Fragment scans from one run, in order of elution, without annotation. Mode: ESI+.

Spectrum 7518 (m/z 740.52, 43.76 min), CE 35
599.56	100

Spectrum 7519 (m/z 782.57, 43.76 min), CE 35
722.44	100
723.48	57
721.56	16
641.46	16
502.51	14
599.50	12
598.63	10
692.60	9
597.72	5
520.58	5

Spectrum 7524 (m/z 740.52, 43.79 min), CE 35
599.48	100

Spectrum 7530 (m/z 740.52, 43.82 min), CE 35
599.49	100

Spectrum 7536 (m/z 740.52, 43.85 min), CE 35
599.51	100

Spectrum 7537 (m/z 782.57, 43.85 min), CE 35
722.49	100
723.44	72
598.70	13
599.66	13
641.59	11
721.58	11
502.53	9
520.37	7
692.46	7
597.77	6

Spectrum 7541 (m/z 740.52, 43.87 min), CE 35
599.45	100

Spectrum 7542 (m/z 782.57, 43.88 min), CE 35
722.29	100
723.40	51
598.54	11
502.49	8
641.52	6
597.80	6
599.60	6
520.47	5
640.73	5
764.71	3

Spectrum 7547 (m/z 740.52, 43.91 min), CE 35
599.45	100

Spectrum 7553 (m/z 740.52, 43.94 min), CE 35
599.47	100

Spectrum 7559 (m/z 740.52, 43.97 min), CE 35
599.48	100

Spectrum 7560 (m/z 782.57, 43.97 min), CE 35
722.43	100
723.39	69
721.58	19
598.61	18
502.40	11
599.58	7
520.51	7
641.62	4
385.51	4

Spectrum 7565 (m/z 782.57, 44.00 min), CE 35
722.30	100
723.41	45
598.51	12
502.44	8
641.60	7
599.65	7
385.45	5

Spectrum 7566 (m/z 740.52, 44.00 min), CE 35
599.47	100

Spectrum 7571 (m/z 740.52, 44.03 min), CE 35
599.48	100

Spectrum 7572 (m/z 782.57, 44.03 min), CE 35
722.41	100
723.43	64
502.51	13
721.52	12
599.52	10
598.54	10
641.50	6
520.44	6
764.20	5
684.68	4

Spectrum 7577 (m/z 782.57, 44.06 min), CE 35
722.45	100
723.47	47
721.72	20
598.52	10
641.51	10
599.61	9
502.59	8
520.42	5
684.68	4

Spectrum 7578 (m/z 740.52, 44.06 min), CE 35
599.49	100

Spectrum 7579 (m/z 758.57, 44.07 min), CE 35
535.37	100
496.60	81
497.50	76
465.37	68
503.49	62
466.24	44
741.60	35
521.56	33
502.66	31
479.52	28

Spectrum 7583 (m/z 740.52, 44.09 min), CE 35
599.46	100

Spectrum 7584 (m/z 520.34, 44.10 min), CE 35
184.05	100
502.42	74

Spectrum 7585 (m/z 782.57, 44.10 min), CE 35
722.37	100
723.43	39
598.58	11
641.42	10
502.39	8
599.61	7
597.67	5
520.47	4

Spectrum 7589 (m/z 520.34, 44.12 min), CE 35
184.10	100
502.40	69

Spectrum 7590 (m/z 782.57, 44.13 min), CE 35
722.44	100
723.39	45
598.59	15
721.50	14
641.48	9
599.61	9
520.53	6
502.56	5
683.64	4
576.53	3

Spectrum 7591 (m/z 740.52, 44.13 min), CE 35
599.49	100

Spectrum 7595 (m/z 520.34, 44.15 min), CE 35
184.06	100
502.41	66

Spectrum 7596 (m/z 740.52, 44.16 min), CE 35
599.49	100

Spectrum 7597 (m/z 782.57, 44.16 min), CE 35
722.46	100
723.41	64
721.85	38
598.52	16
641.42	15
502.36	13
599.50	11
520.56	6
385.50	5
763.50	4

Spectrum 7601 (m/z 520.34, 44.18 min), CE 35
184.08	100
502.42	68

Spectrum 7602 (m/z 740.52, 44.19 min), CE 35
599.46	100

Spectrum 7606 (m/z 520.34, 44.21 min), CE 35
184.12	100
502.40	65

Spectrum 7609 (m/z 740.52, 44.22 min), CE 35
599.47	100

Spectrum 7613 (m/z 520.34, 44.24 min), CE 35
184.10	100
502.45	65

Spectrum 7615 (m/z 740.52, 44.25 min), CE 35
599.47	100

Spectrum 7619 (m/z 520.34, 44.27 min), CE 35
184.07	100
502.42	71

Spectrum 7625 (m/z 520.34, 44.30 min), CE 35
184.09	100
502.35	66

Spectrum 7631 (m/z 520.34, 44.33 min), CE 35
184.05	100
502.37	65

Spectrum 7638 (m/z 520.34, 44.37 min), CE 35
184.11	100
502.36	63

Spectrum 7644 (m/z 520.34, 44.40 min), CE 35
184.08	100
502.46	68

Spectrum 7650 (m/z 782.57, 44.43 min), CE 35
722.40	100
723.39	50
721.56	16
598.48	12
641.51	11
599.45	10
502.53	8
764.65	3
520.55	3

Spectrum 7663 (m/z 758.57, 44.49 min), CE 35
502.89	100
479.51	64
496.37	60
497.39	50
741.53	43
575.67	23
503.75	21
521.10	19
715.26	19
522.00	19

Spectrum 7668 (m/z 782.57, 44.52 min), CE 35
722.55	100
723.61	60
599.54	14
641.31	14
598.57	14
721.64	12
502.54	8
385.31	5
684.80	4
520.52	3

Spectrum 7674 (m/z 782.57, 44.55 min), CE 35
722.48	100
723.51	72
641.39	20
598.52	17
599.50	14
721.40	14
502.22	8
684.58	7
763.98	6
764.80	6

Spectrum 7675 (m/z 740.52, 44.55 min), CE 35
599.49	100

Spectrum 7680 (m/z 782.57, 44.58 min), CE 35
722.43	100
723.40	60
721.61	20
598.52	12
502.54	9
599.46	7
641.59	6
520.33	5
684.62	4
385.34	4

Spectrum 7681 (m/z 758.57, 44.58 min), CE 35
503.65	100
496.48	62
504.48	60
502.79	38
478.50	29
715.98	29
736.32	26
727.47	22
479.35	22
742.59	20

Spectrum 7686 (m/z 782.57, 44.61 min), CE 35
722.49	100
723.52	55
721.77	23
641.56	16
598.60	15
502.38	10
599.59	9
684.76	6
520.51	6
683.77	3

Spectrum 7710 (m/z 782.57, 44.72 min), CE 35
722.47	100
723.49	53
721.74	20
598.51	14
599.54	11
641.41	9
502.39	8
520.36	4
597.32	4
610.79	3

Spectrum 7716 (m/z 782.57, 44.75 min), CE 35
722.42	100
723.40	77
598.54	17
721.58	16
641.66	13
599.54	7
502.39	7
641.00	6
520.38	5
684.73	4

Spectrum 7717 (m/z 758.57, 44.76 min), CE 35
467.37	100
503.55	88
497.33	66
496.42	56
741.58	52
535.44	43
466.46	42
533.52	36
479.49	35
502.81	33

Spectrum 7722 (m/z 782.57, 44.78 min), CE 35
722.51	100
723.47	68
721.81	20
598.57	13
641.60	10
599.64	10
502.36	7
520.40	7
640.61	5
684.59	5

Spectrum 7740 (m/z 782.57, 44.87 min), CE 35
722.52	100
723.50	77
721.89	38
598.43	16
599.53	14
641.61	12
502.52	8
520.42	6
385.43	4
684.71	4

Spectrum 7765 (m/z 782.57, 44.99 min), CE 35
722.29	100
723.43	67
641.47	14
599.63	13
598.55	12
502.47	7
520.40	5
684.64	4

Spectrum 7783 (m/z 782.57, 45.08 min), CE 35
722.53	100
723.45	56
721.71	17
598.58	14
599.52	11
502.51	10
641.57	10
684.81	5
520.46	4

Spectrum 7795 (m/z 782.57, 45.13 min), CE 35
722.46	100
723.46	59
721.70	14
598.71	13
599.64	11
597.95	8
502.46	7
520.35	6
641.66	4
764.68	4

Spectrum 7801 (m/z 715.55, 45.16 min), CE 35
573.49	100
697.41	79
696.60	62
574.59	59
698.26	30
599.63	13
617.46	10
600.67	8
603.47	7
349.34	6

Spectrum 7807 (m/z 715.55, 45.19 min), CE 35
573.48	100
697.50	76
574.58	50
696.63	48
698.50	18
599.50	13
617.61	9
695.85	8
602.72	7
405.33	6

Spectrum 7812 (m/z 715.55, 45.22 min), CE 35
573.51	100
697.39	71
574.48	49
696.47	48
698.51	14
599.47	10
535.28	7
617.53	7
600.61	6
602.69	4

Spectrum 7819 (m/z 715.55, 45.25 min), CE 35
573.51	100
574.52	78
697.40	75
696.50	42
698.44	25
599.50	11
617.58	8
603.44	7
695.80	7
459.28	7

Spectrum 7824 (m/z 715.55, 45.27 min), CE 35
573.45	100
574.53	69
697.38	68
696.44	34
599.48	16
698.41	15
600.60	8
617.67	7
535.57	5
602.71	5

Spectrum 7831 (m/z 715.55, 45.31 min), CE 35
573.47	100
574.57	69
697.39	64
696.38	48
698.35	18
535.48	14
600.57	11
599.55	10
617.60	5
405.45	4

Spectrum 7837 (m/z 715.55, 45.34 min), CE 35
573.46	100
697.42	57
574.55	41
696.52	33
698.31	12
599.60	11
616.79	6
459.19	4
532.19	4
617.52	3

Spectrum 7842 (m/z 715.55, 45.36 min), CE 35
573.45	100
574.50	69
697.42	69
696.26	28
535.35	9
698.45	8
599.45	8
617.58	6
602.57	6
600.56	5

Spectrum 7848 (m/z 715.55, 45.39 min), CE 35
573.50	100
697.44	73
574.46	68
696.41	33
698.49	11
599.57	8
617.59	7
459.22	5
535.62	4
552.11	3

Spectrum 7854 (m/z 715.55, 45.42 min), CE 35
573.49	100
697.38	53
574.56	48
696.43	20
599.61	10
698.34	9
600.62	7
602.56	6
534.61	5
535.37	4

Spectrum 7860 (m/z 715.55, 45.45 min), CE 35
573.56	100
574.55	63
697.39	52
696.40	28
698.38	13
599.56	7
600.66	7
535.41	5
617.50	5

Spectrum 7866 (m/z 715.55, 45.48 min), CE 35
573.46	100
574.43	49
697.36	39
696.52	15
599.47	10
698.40	7
617.40	3
535.54	3

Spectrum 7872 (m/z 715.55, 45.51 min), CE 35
573.47	100
574.54	56
697.47	39
696.68	28
698.35	13
600.51	6
599.29	5
459.38	4
617.46	4
616.59	3

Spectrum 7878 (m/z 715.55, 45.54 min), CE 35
573.50	100
574.57	54
697.40	49
696.39	19
698.47	13
599.48	7
600.58	6
535.30	5
616.58	5
603.52	4

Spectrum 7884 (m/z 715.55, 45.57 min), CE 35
573.51	100
574.59	45
697.36	36
696.40	19
599.49	7
698.31	7
534.65	4
535.69	3

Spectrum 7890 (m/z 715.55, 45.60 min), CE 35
573.51	100
574.55	58
697.45	35
696.50	10
599.47	6

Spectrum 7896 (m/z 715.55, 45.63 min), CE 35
573.54	100
574.51	50
697.40	33
696.42	12
599.57	5
600.54	3
698.42	3

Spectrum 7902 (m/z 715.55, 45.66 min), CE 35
573.51	100
574.62	49
697.40	22
696.50	18
698.30	7
599.51	7
600.51	5
617.71	5

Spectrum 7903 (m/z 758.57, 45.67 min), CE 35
742.61	100
496.31	99
741.59	85
502.68	80
618.56	64
504.51	61
497.61	58
576.50	55
479.66	53
503.32	52

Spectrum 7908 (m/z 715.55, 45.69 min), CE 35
573.47	100
574.49	63
697.47	30
696.42	12
698.44	5
599.44	4
535.32	3

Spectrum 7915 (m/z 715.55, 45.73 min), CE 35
573.47	100
574.56	41
697.46	16
696.51	8
599.57	5
459.27	4
698.30	3

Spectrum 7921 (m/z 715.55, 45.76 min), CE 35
573.44	100
574.48	52
697.30	19
696.39	11
599.56	4

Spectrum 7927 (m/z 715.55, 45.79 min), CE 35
573.55	100
574.51	44
697.44	13
696.63	12
698.36	5
599.49	3

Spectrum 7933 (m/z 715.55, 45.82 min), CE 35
573.47	100
574.56	57
697.43	15
696.65	9
698.38	5
599.46	3

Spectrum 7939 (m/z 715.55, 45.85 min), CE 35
573.47	100
574.54	61
697.42	16
696.43	6
698.31	4

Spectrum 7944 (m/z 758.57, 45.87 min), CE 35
497.43	100
503.23	97
481.33	39
619.44	39
496.06	29
496.80	28
702.78	27
741.44	25
662.46	25
617.58	25

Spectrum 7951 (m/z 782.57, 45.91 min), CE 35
723.46	100
722.33	98
641.46	25
598.67	12
599.66	11
764.31	10
520.41	8
502.35	8
597.85	5
684.58	4

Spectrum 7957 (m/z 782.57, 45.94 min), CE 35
722.52	100
723.55	70
721.83	31
641.52	15
598.60	13
599.61	10
684.57	7
764.40	6
502.40	6
639.52	4

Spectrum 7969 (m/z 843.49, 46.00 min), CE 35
551.35	100
533.39	99
535.49	10
549.40	7
785.49	7
552.34	6
534.42	5
493.40	5
479.39	3

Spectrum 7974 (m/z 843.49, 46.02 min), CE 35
533.39	100
551.39	97
535.44	10
785.48	7
549.37	7
493.37	5
534.57	5
552.52	3
681.47	3

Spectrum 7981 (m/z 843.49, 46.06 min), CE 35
551.34	100
533.38	97
535.39	11
549.48	10
785.58	8
493.45	7
552.33	4
771.46	3
534.44	3
681.62	3

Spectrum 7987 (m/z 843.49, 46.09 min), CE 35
551.43	100
533.39	82
535.43	10
549.40	9
785.47	8
493.43	7
534.34	5
552.36	5

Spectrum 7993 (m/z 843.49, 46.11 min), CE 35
551.35	100
533.35	75
535.42	11
549.43	10
785.40	9
493.34	8
552.34	4
479.23	3

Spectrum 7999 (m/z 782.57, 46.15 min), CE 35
723.48	100
722.46	70
641.50	16
598.55	12
502.43	9
599.62	9
385.54	7
764.64	7
520.45	6
684.73	5

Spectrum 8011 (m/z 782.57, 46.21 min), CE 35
722.42	100
723.39	86
599.53	16
641.39	15
721.62	13
598.54	13
684.74	6
385.44	6
502.65	6
520.44	3

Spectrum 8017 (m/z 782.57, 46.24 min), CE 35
722.43	100
723.45	62
641.49	11
598.64	10
599.70	8
721.40	8
520.39	7
597.76	5
684.25	5
385.23	4

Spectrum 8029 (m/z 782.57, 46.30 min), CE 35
722.43	100
723.47	74
599.56	15
641.64	15
598.57	14
721.49	9
502.46	8
764.41	6
520.30	5
641.01	5

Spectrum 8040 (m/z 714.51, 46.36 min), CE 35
573.51	100
697.18	3

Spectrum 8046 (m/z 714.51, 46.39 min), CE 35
573.50	100

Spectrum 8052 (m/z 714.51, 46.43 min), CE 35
573.49	100

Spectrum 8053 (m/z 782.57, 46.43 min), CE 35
722.23	100
723.46	82
599.41	14
641.48	14
598.51	10
385.35	6
764.19	6
502.47	5
520.49	5
684.78	5

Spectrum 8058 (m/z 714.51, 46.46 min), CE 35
573.53	100
697.39	4

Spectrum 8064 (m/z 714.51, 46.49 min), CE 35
573.50	100

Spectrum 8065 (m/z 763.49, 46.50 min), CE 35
621.46	100
731.31	47
589.45	29
730.30	18
622.46	12
590.53	3

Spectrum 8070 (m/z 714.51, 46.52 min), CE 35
573.47	100

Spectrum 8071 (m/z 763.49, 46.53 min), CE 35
621.43	100
731.33	44
589.42	28
730.33	18
622.54	11
590.42	3

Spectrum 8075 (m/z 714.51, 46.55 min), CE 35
573.46	100

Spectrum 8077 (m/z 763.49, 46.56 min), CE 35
621.46	100
731.31	42
589.43	27
730.34	20
622.45	11
590.42	3

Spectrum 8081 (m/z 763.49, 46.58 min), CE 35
621.44	100
731.36	40
589.47	27
730.47	24
622.50	12
590.58	3

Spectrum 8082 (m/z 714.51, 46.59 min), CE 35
573.50	100

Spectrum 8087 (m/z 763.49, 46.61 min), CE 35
621.43	100
731.38	38
589.49	27
730.48	24
622.46	13

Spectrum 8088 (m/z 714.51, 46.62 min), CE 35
573.50	100

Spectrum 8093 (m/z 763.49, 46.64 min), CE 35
621.43	100
731.42	43
589.44	28
730.43	22
622.53	12
590.52	3

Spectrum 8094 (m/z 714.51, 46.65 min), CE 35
573.40	100

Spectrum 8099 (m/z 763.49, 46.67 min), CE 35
621.40	100
731.45	39
589.43	29
730.51	24
622.53	11

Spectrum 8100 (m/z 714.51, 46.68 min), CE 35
573.49	100

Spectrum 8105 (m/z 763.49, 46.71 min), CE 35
621.43	100
731.44	44
589.47	25
730.32	16
622.53	13

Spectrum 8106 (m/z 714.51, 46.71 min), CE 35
573.48	100

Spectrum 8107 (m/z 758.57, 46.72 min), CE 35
618.61	100
502.83	71
617.53	55
497.29	41
616.51	35
503.69	34
478.49	24
742.68	21
575.42	20
479.34	19

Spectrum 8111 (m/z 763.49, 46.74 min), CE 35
621.46	100
731.37	43
589.48	29
730.31	19
622.54	12

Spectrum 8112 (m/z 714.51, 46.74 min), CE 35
573.50	100

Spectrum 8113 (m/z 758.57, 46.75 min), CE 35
503.48	100
618.52	95
616.68	82
497.27	74
617.66	50
741.45	46
496.52	36
619.36	30
478.57	23
575.93	22

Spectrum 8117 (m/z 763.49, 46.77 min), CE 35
621.43	100
731.44	44
589.42	25
730.33	18
622.45	12
590.53	3

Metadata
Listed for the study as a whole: Medicago truncatula, blank sample
MS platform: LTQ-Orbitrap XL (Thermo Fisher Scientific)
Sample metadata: cultivar: Jemalong A17; tissue: shoot; treatment: 18O-labeled
Study: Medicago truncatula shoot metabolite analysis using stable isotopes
